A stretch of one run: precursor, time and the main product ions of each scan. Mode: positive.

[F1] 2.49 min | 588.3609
180.1169 (0.011)
182.0943 (0.017)
198.0376 (0.011)
204.0813 (0.011)
210.1331 (0.013)
234.0963 (0.010)
248.1114 (0.043)
262.1270 (0.261)
263.1314 (0.039)
282.1232 (0.012)
305.1711 (0.012)
327.2133 (0.011)
334.1534 (0.718)
335.1552 (0.153)
336.1566 (0.029)
348.1706 (0.077)
349.1709 (0.032)
349.2009 (0.038)
350.2072 (0.014)
362.1824 (0.011)
405.1985 (0.014)
413.9732 (0.012)
420.1750 (0.014)
461.2585 (0.234)
462.2611 (0.084)
463.2640 (0.012)
474.2854 (0.025)
475.2983 (0.013)
475.9861 (0.012)
558.0146 (0.100)
586.0491 (0.036)
588.3600 (1.000)

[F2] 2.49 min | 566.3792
98.0700 (0.011)
138.1037 (0.013)
153.0541 (0.021)
154.0649 (0.013)
170.0615 (0.036)
172.1131 (0.014)
182.0975 (1.000)
183.1012 (0.128)
184.1075 (0.016)
196.1147 (0.158)
197.1190 (0.018)
210.1310 (0.056)
211.1357 (0.016)
240.1422 (0.028)
241.1457 (0.011)
294.1544 (0.022)
312.1701 (0.013)
439.2719 (0.015)
563.3135 (0.012)

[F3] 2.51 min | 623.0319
125.9661 (0.045)
269.9238 (0.037)
289.9307 (0.058)
290.9158 (0.038)
329.9474 (0.037)
331.9438 (0.118)
351.9523 (0.085)
352.9345 (0.037)
353.9457 (0.048)
373.9556 (0.037)
393.9642 (0.211)
395.9596 (0.037)
413.9709 (0.148)
415.9666 (0.125)
455.9823 (0.178)
457.9775 (0.058)
475.9894 (0.207)
477.9851 (0.359)
478.9854 (0.038)
540.0041 (0.909)
541.0064 (0.095)
558.0146 (0.297)
623.0316 (1.000)

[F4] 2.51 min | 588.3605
100.0837 (0.014)
154.1002 (0.010)
182.0966 (0.015)
210.0562 (0.012)
234.0928 (0.013)
235.1311 (0.011)
248.1111 (0.058)
249.1181 (0.010)
262.1275 (0.196)
263.1284 (0.043)
264.1349 (0.012)
327.2180 (0.013)
334.1530 (0.675)
335.1565 (0.122)
336.1599 (0.015)
348.1698 (0.125)
349.1984 (0.037)
362.1777 (0.012)
405.1955 (0.017)
461.2590 (0.192)
462.2602 (0.032)
474.2926 (0.020)
475.2952 (0.018)
475.9876 (0.015)
558.0164 (0.099)
586.0455 (0.028)
586.3408 (0.016)
588.3608 (1.000)

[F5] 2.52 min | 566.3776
98.0299 (0.028)
100.0838 (0.012)
153.0543 (0.019)
170.0593 (0.018)
182.0709 (0.015)
182.0975 (1.000)
183.1002 (0.128)
184.1079 (0.012)
196.1136 (0.215)
197.1172 (0.030)
210.1310 (0.104)
211.1329 (0.013)
240.1432 (0.020)
269.1728 (0.012)
294.1598 (0.012)
421.2646 (0.011)
424.2738 (0.013)
564.3421 (0.014)

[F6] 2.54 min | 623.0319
269.9229 (0.036)
289.9315 (0.063)
290.9157 (0.038)
291.9275 (0.037)
329.9482 (0.039)
331.9444 (0.098)
333.9395 (0.041)
351.9518 (0.076)
352.9354 (0.037)
353.9468 (0.041)
373.9545 (0.036)
393.9640 (0.215)
413.9701 (0.138)
415.9669 (0.121)
455.9836 (0.176)
457.9793 (0.051)
475.9901 (0.193)
477.9858 (0.331)
478.9837 (0.043)
540.0045 (0.927)
541.0062 (0.092)
558.0156 (0.311)
623.0316 (1.000)

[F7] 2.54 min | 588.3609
155.0087 (0.014)
180.1217 (0.015)
182.0978 (0.020)
183.1004 (0.013)
206.0608 (0.012)
234.0952 (0.016)
235.1261 (0.016)
248.1114 (0.049)
262.1282 (0.189)
263.1307 (0.030)
282.1207 (0.013)
288.1427 (0.014)
334.1527 (0.589)
335.1554 (0.124)
336.1576 (0.017)
348.1698 (0.137)
349.1999 (0.055)
362.1814 (0.023)
371.9542 (0.014)
413.9707 (0.016)
461.2563 (0.208)
462.2644 (0.062)
474.2949 (0.025)
475.9933 (0.024)
558.0179 (0.109)
559.0159 (0.014)
586.0527 (0.042)
586.3400 (0.017)
588.3608 (1.000)

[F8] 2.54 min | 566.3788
98.0674 (0.015)
100.0843 (0.015)
153.0566 (0.039)
170.0602 (0.036)
182.0976 (1.000)
183.0994 (0.112)
196.1152 (0.234)
197.1166 (0.022)
210.1308 (0.152)
240.1441 (0.017)
439.2794 (0.015)

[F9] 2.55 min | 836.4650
210.1323 (0.007)
377.1169 (0.006)
399.1239 (0.010)
412.1566 (0.009)
444.1898 (0.020)
466.1764 (0.012)
484.1840 (0.044)
523.2300 (0.007)
579.2595 (0.084)
580.2634 (0.033)
581.2660 (0.010)
597.2668 (0.035)
598.2739 (0.010)
682.3241 (0.024)
836.4644 (1.000)

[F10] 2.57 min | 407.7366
86.0656 (0.729)
95.0545 (0.071)
98.9964 (0.061)
99.0506 (0.058)
104.0416 (0.682)
105.0440 (0.064)
114.0634 (0.053)
121.0389 (0.479)
126.9948 (0.188)
135.0553 (0.102)
137.1079 (0.578)
150.0661 (0.086)
151.0728 (0.054)
154.0448 (0.151)
155.1232 (0.071)
161.0369 (0.116)
168.0822 (0.119)
179.0545 (0.055)
182.0431 (1.000)
183.0454 (0.116)
189.1049 (0.056)
199.1239 (0.079)
217.1362 (0.184)
236.1089 (0.060)
242.1019 (0.072)
258.1935 (0.289)
264.1080 (0.121)
276.0901 (0.084)
304.0850 (0.053)
331.1383 (0.640)
332.1412 (0.208)
336.1856 (0.079)
343.2533 (0.137)
359.1334 (0.625)
360.1370 (0.137)
371.2793 (0.123)

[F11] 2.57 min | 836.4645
412.1617 (0.005)
444.1876 (0.005)
466.1758 (0.022)
484.1865 (0.052)
485.1905 (0.017)
523.2327 (0.007)
557.2764 (0.005)
579.2601 (0.099)
580.2645 (0.028)
581.2620 (0.011)
597.2706 (0.032)
598.2626 (0.011)
682.3267 (0.040)
683.3304 (0.010)
836.4647 (1.000)

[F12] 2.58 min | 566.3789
138.1013 (0.031)
182.0980 (1.000)
183.1002 (0.121)
196.1156 (0.209)
197.1194 (0.040)
210.1322 (0.203)
211.1353 (0.037)
240.1424 (0.030)
294.1589 (0.022)

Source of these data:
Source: Moorena bouillonii
Mass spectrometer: impact HD
Sample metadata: extract: dichloromethane-methanol (2:1); shrimp association: shrimp; setting: Palmyra Atoll; material: cyanobacterial biomass; latitude and longitude as deposited: 5.88 N, 162.10 W
Dataset: Moorena bouillonii extracts
MassIVE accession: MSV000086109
